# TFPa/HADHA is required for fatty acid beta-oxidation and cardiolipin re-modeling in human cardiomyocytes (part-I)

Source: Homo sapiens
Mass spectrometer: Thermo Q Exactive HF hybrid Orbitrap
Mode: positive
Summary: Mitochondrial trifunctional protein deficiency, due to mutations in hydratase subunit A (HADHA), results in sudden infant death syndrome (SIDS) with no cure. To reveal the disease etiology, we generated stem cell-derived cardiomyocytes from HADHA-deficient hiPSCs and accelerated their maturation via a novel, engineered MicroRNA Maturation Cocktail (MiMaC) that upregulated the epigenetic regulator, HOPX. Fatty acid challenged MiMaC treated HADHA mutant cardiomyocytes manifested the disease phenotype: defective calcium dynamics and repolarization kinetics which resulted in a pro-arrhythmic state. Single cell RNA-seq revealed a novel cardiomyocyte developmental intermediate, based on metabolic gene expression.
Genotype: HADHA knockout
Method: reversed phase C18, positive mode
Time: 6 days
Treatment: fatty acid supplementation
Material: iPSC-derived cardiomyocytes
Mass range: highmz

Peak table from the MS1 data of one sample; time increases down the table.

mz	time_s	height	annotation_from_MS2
1519.209	329	1.1e6
1540.081	329	1.1e6
1584.105	329	9.9e5
1586.135	329	9.3e5
1604.169	329	9.1e5
1498.121	329	5.6e5
1482.066	329	4.9e5
1534.183	329	1.3e6
1550.110	330	7.6e5
1580.194	331	3.5e6
1582.203	331	2.3e6
1585.118	331	1.2e6
1518.085	331	8.7e5
1346.094	331	6.2e5
1513.139	332	4.0e6
1594.177	332	2.3e6
1576.201	332	2.3e6
1478.116	332	1.9e6
1599.214	333	8.7e6
1504.133	333	1.5e7
1526.115	333	3.0e6
1444.074	333	1.7e6
1283.820	333	1.2e6
1436.067	334	5.2e6
1509.085	334	2.1e6
1531.153	334	2.0e6
1305.801	334	1.1e6
1458.051	334	9.9e5
1456.074	334	8.7e5
1331.816	334	7.2e5
1470.085	334	7.0e5
1607.215	334	6.6e5
1540.158	334	6.1e5
1309.835	334	6.0e5
1554.146	335	1.0e7
1479.148	335	6.7e5
1486.092	336	1.6e7
1558.084	336	6.6e6
1520.103	336	3.4e6
1529.136	336	3.0e6
1580.163	336	2.9e6
1494.087	336	2.8e6
1506.084	336	2.8e6
1462.088	336	1.4e6
1436.139	336	7.4e5
1542.142	336	6.6e5
1608.113	336	4.9e5
1482.087	336	4.5e5
1536.100	337	1.0e8
1584.110	337	1.8e6
1536.326	337	9.6e5
1532.094	337	8.6e5
1907.869	337	4.7e5
1512.102	338	3.2e7
1562.114	338	1.2e7
1489.102	338	4.0e6
1589.137	338	6.6e5
1943.870	338	6.5e5
1944.371	338	5.3e5
1918.865	338	4.5e5
1534.088	340	2.8e6
1357.833	340	1.3e6
1335.851	340	8.1e5
1588.138	340	7.9e5
1462.144	340	5.3e5
1438.155	340	4.7e5
1611.136	340	4.4e5
1464.166	340	3.5e6
1506.182	340	7.8e5
1480.171	340	4.9e5
1285.812	342	1.1e6
1440.173	342	2.3e6
1532.201	343	4.4e6
1263.830	343	4.3e6	C65H119N2O21+
1556.181	343	3.0e6
1606.215	343	1.5e6
1514.177	343	1.4e6
1518.086	343	1.0e6
1504.110	343	1.7e7
1496.107	343	1.1e7
1564.168	343	1.0e7
1472.144	343	6.9e6
1478.094	343	5.0e6
1558.215	343	4.4e6
1466.189	343	3.5e6
1520.102	343	3.1e6
1538.155	343	2.8e6
1624.226	343	2.6e6
1546.157	343	2.5e6
1523.151	343	2.0e6
1490.167	343	1.9e6
1237.814	343	1.8e6	C63H117N2O21+
1470.091	343	1.8e6
1528.099	343	1.7e6
1489.106	343	1.6e6
1540.189	343	1.4e6
1516.204	343	1.3e6
1541.214	343	1.3e6
1582.212	343	1.3e6
1586.133	343	9.7e5
